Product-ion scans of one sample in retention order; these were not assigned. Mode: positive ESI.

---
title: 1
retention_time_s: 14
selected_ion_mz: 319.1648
mass_to_charge: [70.062,84.080,110.070,114.065,116.069,126.019,128.068,130.047,130.085,158.090,166.096,175.117,204.097,229.121,239.104,256.127,274.138,301.148]
rel: [28,43,19,34,54,16,29,17,39,100,23,37,48,16,17,25,55,25]

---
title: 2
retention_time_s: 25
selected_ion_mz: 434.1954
mass_to_charge: [72.079,127.086,151.084,159.058,169.095,201.067,218.097,240.169,257.193,272.141,304.117,306.125,323.157,325.158,374.165,392.179,416.174,417.169]
rel: [17,38,26,23,100,98,21,18,35,37,25,20,54,17,29,49,42,28]

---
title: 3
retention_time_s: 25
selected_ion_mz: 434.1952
mass_to_charge: [72.079,112.036,127.085,159.057,169.095,170.098,201.068,235.056,240.169,257.195,272.137,289.170,306.132,323.158,347.143,374.162,392.184,416.181]
rel: [14,20,16,28,100,23,75,12,12,26,27,13,20,23,14,15,24,32]

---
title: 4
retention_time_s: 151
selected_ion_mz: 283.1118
mass_to_charge: [96.044,118.062,119.065,142.063,143.071,144.078,145.080,146.057,147.062,149.004,170.061,188.070,189.067,198.911,244.912]
rel: [6,30,9,7,8,28,6,100,15,5,20,59,4,5,5]

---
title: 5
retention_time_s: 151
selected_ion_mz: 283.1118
mass_to_charge: [84.080,91.052,96.042,115.052,118.063,143.070,144.079,145.081,146.058,147.060,170.060,188.069,189.073]
rel: [7,4,8,4,34,6,23,5,100,10,11,45,6]

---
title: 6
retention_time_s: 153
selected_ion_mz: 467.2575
mass_to_charge: [84.080,86.095,191.116,252.170,296.161,318.216,319.222,362.206,363.212,379.235,379.269,380.218,381.248,421.243,423.256,425.237,426.247,449.240]
rel: [8,8,30,18,10,39,13,100,24,13,10,27,16,8,36,36,18,15]

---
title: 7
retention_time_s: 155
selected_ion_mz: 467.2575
mass_to_charge: [84.080,110.072,116.070,129.101,155.117,191.118,296.157,318.216,320.193,362.208,363.210,379.271,380.217,380.268,423.258,424.264,425.237,426.241]
rel: [14,11,11,17,18,12,26,44,13,100,22,18,23,10,25,11,49,19]

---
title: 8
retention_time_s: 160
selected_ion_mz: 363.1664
mass_to_charge: [116.070,120.078,147.112,214.915,250.030,257.125,284.878,305.156,363.161]
rel: [6,6,5,4,4,4,5,58,100]

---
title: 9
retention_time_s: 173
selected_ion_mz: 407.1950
mass_to_charge: [84.079,110.068,130.048,156.075,200.129,213.121,215.093,219.071,308.872,349.181]
rel: [65,29,27,40,26,30,23,32,22,100]

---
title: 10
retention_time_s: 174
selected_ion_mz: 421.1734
mass_to_charge: [70.064,85.026,86.095,110.070,116.068,119.072,129.101,136.075,220.138,227.066,230.111,255.063,305.156,363.162,364.164,421.167]
rel: [6,4,6,6,7,4,4,4,4,4,4,4,11,51,11,100]

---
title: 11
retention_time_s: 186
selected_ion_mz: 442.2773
mass_to_charge: [72.079,84.079,107.047,110.072,114.096,128.069,130.063,130.084,205.130,206.116,207.119,208.115,239.142,240.133,276.205,277.191,294.220,425.246]
rel: [10,10,17,6,5,5,5,8,15,100,16,5,5,5,16,19,10,9]

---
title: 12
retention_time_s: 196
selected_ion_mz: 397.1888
mass_to_charge: [86.095,110.067,120.079,130.999,148.072,148.112,156.078,176.103,188.107,192.138,201.121,205.131,209.095,216.137,219.137,234.146,235.152,325.084]
rel: [6,7,10,6,6,5,6,11,12,13,10,5,6,16,6,100,16,5]

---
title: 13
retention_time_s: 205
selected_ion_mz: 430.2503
mass_to_charge: [84.079,102.088,115.038,116.068,120.081,123.114,128.074,130.060,152.069,159.063,160.064,216.122,217.124,229.113,256.054,322.903,331.177,388.886]
rel: [8,12,8,5,7,24,5,5,5,51,7,100,15,6,5,5,6,5]

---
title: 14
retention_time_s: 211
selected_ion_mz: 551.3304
mass_to_charge: [70.064,86.093,100.076,116.068,120.083,146.080,191.071,221.133,248.130,259.161,260.165,263.135,264.144,287.162,361.259,387.243,434.227]
rel: [15,25,11,25,11,100,16,11,37,88,26,31,11,42,26,26,18]

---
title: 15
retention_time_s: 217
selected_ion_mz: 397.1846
mass_to_charge: [148.074,150.088,163.097,164.106,176.106,191.125,192.100,192.137,201.115,216.137,217.141,234.147,235.151]
rel: [13,2,2,3,14,2,2,17,2,13,2,100,13]

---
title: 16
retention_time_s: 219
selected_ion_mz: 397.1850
mass_to_charge: [84.081,115.958,130.082,131.001,148.073,149.011,176.104,177.109,188.100,190.124,192.100,192.138,193.143,206.154,216.136,234.148,235.152,357.075]
rel: [4,3,3,3,13,2,5,2,3,4,2,8,2,3,13,100,13,2]

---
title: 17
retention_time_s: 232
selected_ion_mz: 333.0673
mass_to_charge: [107.045,108.042,156.073,231.083,249.087,257.128,277.082]
rel: [67,48,54,77,51,100,81]

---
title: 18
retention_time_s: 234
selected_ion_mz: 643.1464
mass_to_charge: [86.094,311.080,333.062,334.065,335.055,355.037,602.031]
rel: [3,2,100,20,4,2,3]

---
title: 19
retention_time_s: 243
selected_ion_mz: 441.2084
mass_to_charge: [117.033,129.100,145.027,146.028,149.057,177.053,178.054,248.129,265.153,339.234]
rel: [4,2,38,3,3,100,10,3,11,2]

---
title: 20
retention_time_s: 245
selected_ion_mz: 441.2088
mass_to_charge: [116.069,117.033,145.025,146.029,149.058,177.053,178.057,265.153,385.237,438.287]
rel: [8,12,26,7,7,100,12,7,6,5]

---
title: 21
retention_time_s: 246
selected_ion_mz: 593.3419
mass_to_charge: [343.164,344.171,345.175,346.180,466.234,467.241,468.248,469.255,470.259,591.315]
rel: [79,100,22,2,4,2,24,17,6,5]

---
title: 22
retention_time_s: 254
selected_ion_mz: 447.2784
mass_to_charge: [110.070,119.082,156.073,404.292,430.272,445.252]
rel: [43,21,20,61,18,100]

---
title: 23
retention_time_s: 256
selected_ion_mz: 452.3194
mass_to_charge: [83.060,93.066,95.057,97.066,110.069,111.053,111.075,112.084,139.048,140.068,156.075,157.078,406.304,407.309,408.311]
rel: [8,5,13,5,100,5,6,9,5,5,85,6,68,27,7]

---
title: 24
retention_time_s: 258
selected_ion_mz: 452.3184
mass_to_charge: [83.059,95.059,95.084,107.085,110.069,111.072,112.086,114.063,147.115,149.060,156.074,159.118,161.133,187.143,352.866,406.309,407.311,452.313]
rel: [6,11,5,4,48,9,9,5,9,6,43,6,6,5,5,44,10,100]

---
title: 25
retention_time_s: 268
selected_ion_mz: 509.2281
mass_to_charge: [394.024,411.249,412.253,413.255,429.261,430.267,481.257,507.265]
rel: [3,100,23,5,36,4,4,2]

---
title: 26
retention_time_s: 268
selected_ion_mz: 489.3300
mass_to_charge: [119.085,121.100,133.101,145.099,157.097,159.116,161.133,171.115,173.132,175.146,187.144,199.151,215.144,219.134,245.156,353.248,371.258,372.260]
rel: [28,12,17,14,15,40,20,18,26,14,17,13,12,12,12,54,100,45]

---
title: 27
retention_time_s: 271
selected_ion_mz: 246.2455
mass_to_charge: [84.960,88.074,98.971,124.084,133.060,162.920,228.230,246.242]
rel: [8,9,8,10,5,7,25,100]

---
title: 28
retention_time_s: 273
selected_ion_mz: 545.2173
mass_to_charge: [184.072,355.262,356.267,393.209,409.175,411.220,412.228,427.194,429.229,447.240,448.246,465.252,509.187,527.197,528.200,529.195,543.328,545.211]
rel: [13,46,13,32,19,67,20,14,64,60,23,15,23,100,29,19,70,42]

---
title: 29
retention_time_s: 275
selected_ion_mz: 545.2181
mass_to_charge: [355.263,356.262,393.211,409.178,411.220,412.217,429.229,429.296,430.236,431.231,447.245,465.252,491.178,509.189,527.197,528.205,543.330,545.212]
rel: [17,6,9,11,36,8,25,11,7,5,21,7,8,12,54,15,100,14]

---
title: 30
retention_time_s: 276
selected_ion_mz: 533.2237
mass_to_charge: [142.937,144.934,160.949,413.265,414.266,415.238,417.237,418.242,435.249,436.246,465.251]
rel: [100,4,2,14,4,2,14,4,10,3,3]

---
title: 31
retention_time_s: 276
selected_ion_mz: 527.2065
mass_to_charge: [324.894,355.258,393.208,394.211,411.221,412.219,413.229,413.260,429.232,430.232,447.241,448.245,465.256,491.179,509.186,510.189,511.191,525.313]
rel: [6,9,46,13,97,19,7,7,100,24,55,29,12,22,40,8,6,15]

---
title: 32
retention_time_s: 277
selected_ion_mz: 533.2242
mass_to_charge: [142.937,144.933,145.101,194.934,235.127,353.107,397.309,411.220,413.266,415.324,417.238,418.248,435.250,436.249,445.228,447.244,481.250,531.365]
rel: [100,6,2,2,2,2,3,2,13,4,10,2,14,2,4,2,3,4]

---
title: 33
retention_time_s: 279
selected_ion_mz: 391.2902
mass_to_charge: [107.084,119.085,133.099,145.099,147.116,159.115,161.133,175.146,183.115,193.120,207.138,211.146,231.172,247.167,261.184,355.263,356.268,373.273]
rel: [29,19,35,23,49,30,30,20,17,16,23,18,18,25,31,100,28,25]

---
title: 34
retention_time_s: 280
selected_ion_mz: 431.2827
mass_to_charge: [114.061,128.067,155.080,159.116,193.122,337.111,355.262,411.227,412.225,431.277]
rel: [6,4,5,10,4,4,10,6,7,100]

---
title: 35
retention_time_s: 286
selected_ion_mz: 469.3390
mass_to_charge: [147.115,149.130,159.115,161.130,175.146,355.262,356.265,373.272,393.207,411.220,412.227,429.230,430.235,431.277,447.241,448.246,465.250,466.257]
rel: [8,7,17,17,7,66,18,8,10,35,11,64,18,47,100,26,87,27]

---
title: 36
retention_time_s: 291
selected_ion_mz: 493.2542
mass_to_charge: [157.097,199.147,255.169,393.217,411.220,412.221,417.232,429.230,430.232,431.262,447.241,448.244,449.245,465.253,466.255,467.260,483.260,484.266]
rel: [3,3,4,4,17,4,3,29,9,3,84,24,7,100,30,6,14,3]

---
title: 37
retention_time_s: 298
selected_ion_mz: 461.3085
mass_to_charge: [84.079,130.084,173.131,192.141,208.094,209.095,255.169,274.142,275.143,291.166,292.151,293.151,337.174,338.178,342.201,375.226,393.236,405.236]
rel: [19,27,9,9,18,8,25,97,22,9,10,9,100,25,8,10,26,12]

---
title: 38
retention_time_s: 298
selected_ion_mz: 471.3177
mass_to_charge: [121.097,133.098,145.099,147.116,159.112,161.129,171.117,175.146,177.162,187.148,189.161,199.147,355.263,429.234,431.277,432.277,447.241,465.252]
rel: [13,16,16,17,13,19,13,16,15,15,13,18,20,13,100,37,44,14]

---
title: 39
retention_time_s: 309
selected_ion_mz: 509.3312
mass_to_charge: [105.067,149.133,173.132,395.227,395.326,433.237,461.193,463.232,465.260,483.258]
rel: [57,87,55,72,58,50,51,91,100,82]

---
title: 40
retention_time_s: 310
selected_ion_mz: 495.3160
mass_to_charge: [95.084,119.083,213.158,411.222,417.241,429.233,432.280,435.243,445.215,446.238,447.241,448.241,453.264,454.257,465.249,466.255,483.261,484.269]
rel: [12,13,11,24,12,55,14,19,11,13,70,17,58,16,100,16,66,20]

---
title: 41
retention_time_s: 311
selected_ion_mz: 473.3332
mass_to_charge: [135.115,145.099,147.115,149.094,159.116,161.131,173.130,175.146,185.130,187.145,201.163,231.136,233.151,417.241,431.275,432.279,455.313,465.252]
rel: [15,24,20,42,20,21,22,18,27,30,18,19,20,15,100,23,16,18]

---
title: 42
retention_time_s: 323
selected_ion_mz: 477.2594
mass_to_charge: [105.069,147.118,149.130,173.130,199.152,395.227,396.232,413.235,414.236,431.245,432.250,433.248,449.257,450.261,451.266,452.268,467.272,475.354]
rel: [3,3,3,2,2,7,2,13,5,54,19,2,100,23,3,3,5,2]

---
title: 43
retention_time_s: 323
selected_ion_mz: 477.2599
mass_to_charge: [107.083,145.102,187.145,201.160,240.907,395.221,396.228,413.236,414.243,431.246,432.250,433.248,435.237,449.257,450.259,451.259,467.268,474.360]
rel: [4,4,6,5,5,7,5,16,6,59,24,5,4,100,46,10,4,4]

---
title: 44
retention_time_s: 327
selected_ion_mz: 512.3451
mass_to_charge: [362.901,465.255,512.342]
rel: [22,55,100]

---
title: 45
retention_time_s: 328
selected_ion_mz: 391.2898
mass_to_charge: [105.069,107.084,121.099,133.099,135.115,145.098,147.115,149.131,159.115,161.131,173.131,185.133,201.163,215.178,337.252,355.262,356.265,373.271]
rel: [26,19,23,35,18,32,19,21,67,24,22,17,18,20,26,100,27,25]

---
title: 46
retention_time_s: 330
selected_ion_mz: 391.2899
mass_to_charge: [105.069,131.084,133.099,135.115,145.099,147.116,157.100,159.115,160.120,161.131,175.146,195.137,199.147,213.163,337.249,355.262,356.267,373.271]
rel: [26,15,35,18,22,31,18,94,16,38,18,15,17,20,18,100,18,26]

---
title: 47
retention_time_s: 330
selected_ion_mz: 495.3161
mass_to_charge: [123.042,333.240]
rel: [79,100]

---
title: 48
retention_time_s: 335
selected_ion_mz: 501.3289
mass_to_charge: [135.114,149.094,157.100,159.115,161.132,173.130,175.146,185.130,187.145,199.147,217.157,231.137,233.153,419.293,437.304,455.315,465.300,483.308]
rel: [35,74,38,100,63,41,90,73,51,53,56,48,62,71,72,62,52,69]

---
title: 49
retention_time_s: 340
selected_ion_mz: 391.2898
mass_to_charge: [109.100,119.084,133.099,145.099,147.115,149.130,159.116,187.146,199.147,201.161,213.163,215.178,227.177,309.257,310.260,319.242,337.250,355.262]
rel: [10,11,14,66,17,26,15,11,29,18,18,18,14,100,23,11,19,49]

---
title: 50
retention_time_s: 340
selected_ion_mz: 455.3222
mass_to_charge: [95.084,109.098,133.098,135.114,145.098,147.115,149.130,161.130,173.132,175.147,177.161,187.147,189.163,201.162,413.265,414.268,417.234,437.305]
rel: [16,8,8,13,8,8,8,16,16,14,11,12,13,15,100,16,9,11]

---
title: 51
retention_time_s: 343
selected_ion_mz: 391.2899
mass_to_charge: [119.083,121.100,133.097,145.100,147.115,148.119,149.131,159.114,187.148,199.146,201.163,213.161,215.179,309.256,325.251,335.236,353.246,355.262]
rel: [22,24,25,95,68,29,37,35,23,45,41,47,24,100,55,22,28,62]

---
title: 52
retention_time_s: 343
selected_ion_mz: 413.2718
mass_to_charge: [274.892,276.900,327.241,411.251]
rel: [5,4,4,100]

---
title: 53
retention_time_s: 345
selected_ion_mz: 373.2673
mass_to_charge: [139.003,145.099,147.081,159.115,171.114,214.905,316.850,355.260]
rel: [88,53,60,84,74,52,71,100]

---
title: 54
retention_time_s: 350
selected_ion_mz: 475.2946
mass_to_charge: [157.099,205.155,417.283,418.287,447.242,473.285]
rel: [11,9,100,43,10,8]

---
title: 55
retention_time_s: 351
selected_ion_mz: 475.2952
mass_to_charge: [107.086,173.132,417.283,418.287]
rel: [30,34,100,26]

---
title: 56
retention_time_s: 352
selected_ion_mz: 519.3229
mass_to_charge: [199.142,461.309,462.311]
rel: [12,100,19]

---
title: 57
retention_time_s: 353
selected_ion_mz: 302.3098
mass_to_charge: [88.074,102.089,106.084,133.100,149.010,169.016,198.910,200.902,252.946,284.295,285.300]
rel: [68,45,89,30,26,28,36,22,22,100,30]

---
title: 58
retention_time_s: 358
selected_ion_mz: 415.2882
mass_to_charge: [121.099,135.114,147.114,149.129,161.129,163.145,181.122,215.179,221.153,247.169,275.199,339.267,357.278,358.282,359.282,395.226,396.226,413.236]
rel: [17,31,20,16,21,14,13,24,17,17,13,15,100,41,14,25,14,60]

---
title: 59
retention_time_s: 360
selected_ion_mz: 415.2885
mass_to_charge: [107.085,133.098,135.116,147.119,161.131,169.102,215.178,235.166,247.166,261.182,337.257,355.265,356.266,357.277,358.283,395.227,396.226,413.264]
rel: [4,6,7,5,5,4,5,4,4,4,3,7,4,21,10,6,4,100]

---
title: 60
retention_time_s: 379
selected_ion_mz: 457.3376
mass_to_charge: [109.099,133.100,147.115,149.095,149.132,159.115,175.146,177.161,185.129,187.147,189.161,193.156,231.134,233.153,393.313,411.327,421.307,439.321]
rel: [30,24,27,100,23,29,37,29,31,52,44,23,34,32,28,34,29,38]

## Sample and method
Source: Mus musculus
MS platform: maXis
Material: feces
Time: day 5 of C21
Treatment: control virus (no DREADD) with C21
Genotype: TH-Cre
